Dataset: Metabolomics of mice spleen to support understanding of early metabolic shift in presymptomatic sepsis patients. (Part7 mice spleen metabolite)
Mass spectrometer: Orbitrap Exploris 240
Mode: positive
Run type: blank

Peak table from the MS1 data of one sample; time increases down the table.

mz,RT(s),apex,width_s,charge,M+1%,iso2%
181.086,373,2.7e4,7,-,-,-
374.238,374,3.0e5,4,1,13,-
432.280,374,2.0e5,3,-,-,-
357.212,374,1.9e5,4,-,-,-
73.065,374,1.5e5,3,-,-,-
190.107,374,6.0e4,3,-,-,-
137.060,374,4.3e4,5,-,-,-
158.081,374,3.1e4,19,-,-,-
169.097,374,2.6e4,34,-,-,-
163.112,374,2.5e4,3,-,-,-
443.292,375,5.2e4,6,-,-,-
264.160,375,4.2e4,8,-,-,-
372.187,376,3.3e5,3,-,-,-
187.144,376,1.7e5,3,-,-,-
170.118,376,1.3e5,3,-,-,-
233.102,376,3.4e4,4,-,-,-
273.094,376,2.9e4,5,-,-,-
171.065,376,2.7e4,4,-,-,-
206.139,376,2.6e4,3,-,-,-
127.039,376,4.8e4,5,-,-,-
197.078,376,3.5e4,6,-,-,-
122.974,376,2.8e4,11,-,-,-
226.144,376,2.5e4,3,-,-,-
209.138,377,3.6e5,3,-,-,-
157.086,377,1.4e5,5,-,-,-
143.064,377,3.2e4,27,-,-,-
165.112,377,2.7e4,6,-,-,-
174.112,377,2.6e4,8,-,-,-
470.812,377,2.6e4,4,-,-,-
360.238,378,4.8e4,3,-,-,-
484.828,378,3.3e4,19,-,-,-
499.828,378,2.8e4,16,-,-,-
127.050,378,2.7e4,6,-,-,-
330.212,378,2.3e5,4,-,-,-
341.181,378,1.5e5,3,-,-,-
540.029,378,6.4e4,9,3,122,-
263.149,378,5.7e4,6,-,-,-
122.096,378,3.5e4,29,-,-,-
227.175,379,3.7e5,4,1,11,-
294.861,379,3.2e5,3,3,54,-
231.170,379,8.2e4,3,-,-,-
344.207,379,5.9e4,3,-,-,-
882.570,379,4.1e4,6,-,-,-
262.877,379,2.5e4,6,-,-,-
169.086,380,2.9e5,4,1,13,-
199.144,380,1.5e5,3,-,-,-
204.123,380,1.1e5,3,-,-,-
109.065,380,1.1e5,6,-,-,-
476.307,380,1.0e5,3,-,-,-
173.080,380,4.4e4,6,-,-,-
659.864,380,4.2e4,3,-,-,-
278.186,380,3.3e5,3,2,35,-
284.170,380,1.1e5,3,-,-,-
388.233,380,1.1e5,3,-,-,-
152.020,380,1.1e5,4,-,-,-
266.148,380,9.8e4,3,-,-,-
267.144,380,9.6e4,3,-,-,-
405.273,380,7.0e4,6,2,49,-
405.524,380,6.3e4,6,-,-,-
85.028,380,3.1e4,17,-,-,-
104.107,380,3.0e4,6,-,-,-
418.265,381,2.7e5,3,1,22,-
239.137,381,2.3e5,4,-,-,-
172.133,381,1.8e5,4,-,-,-
401.238,381,3.9e4,5,-,-,-
140.107,381,3.4e4,3,-,-,-
163.123,381,2.9e4,15,-,-,-
219.123,381,2.8e4,24,-,-,-
503.325,382,3.6e5,3,1,31,29
252.166,382,2.4e5,3,-,-,-
156.138,382,1.6e5,3,-,-,-
225.110,382,1.1e5,72,-,-,-
112.112,382,7.1e4,4,-,-,-
83.049,382,3.9e4,26,-,-,-
269.211,382,3.0e4,12,-,-,-
154.086,382,2.7e4,17,-,-,-
200.184,382,2.6e4,8,-,-,-
416.228,383,8.7e4,3,-,-,-
287.081,383,8.4e4,3,-,-,-
163.039,383,3.4e4,11,-,-,-
416.213,383,3.4e5,3,-,-,-
188.152,383,1.9e5,2,-,-,-
102.091,383,1.5e5,16,-,-,-
216.123,383,4.2e4,7,-,-,-
112.076,383,3.3e4,26,-,-,-
333.154,383,2.6e4,7,-,-,-
123.117,383,2.5e4,6,-,-,-
283.213,384,1.2e5,3,-,-,-
181.086,384,5.8e4,8,-,-,-
162.128,384,3.0e4,30,-,-,-
182.009,384,2.7e4,63,-,-,-
157.083,384,2.6e4,14,-,-,-
278.233,385,1.5e5,4,-,-,-
419.775,385,1.2e5,3,2,53,-
197.128,385,6.8e4,4,-,-,-
237.133,385,6.0e4,3,-,-,-
581.380,385,5.8e4,3,-,-,-
600.290,385,5.4e4,3,-,-,-
168.138,385,3.2e4,6,-,-,-
138.091,385,2.9e4,16,-,-,-
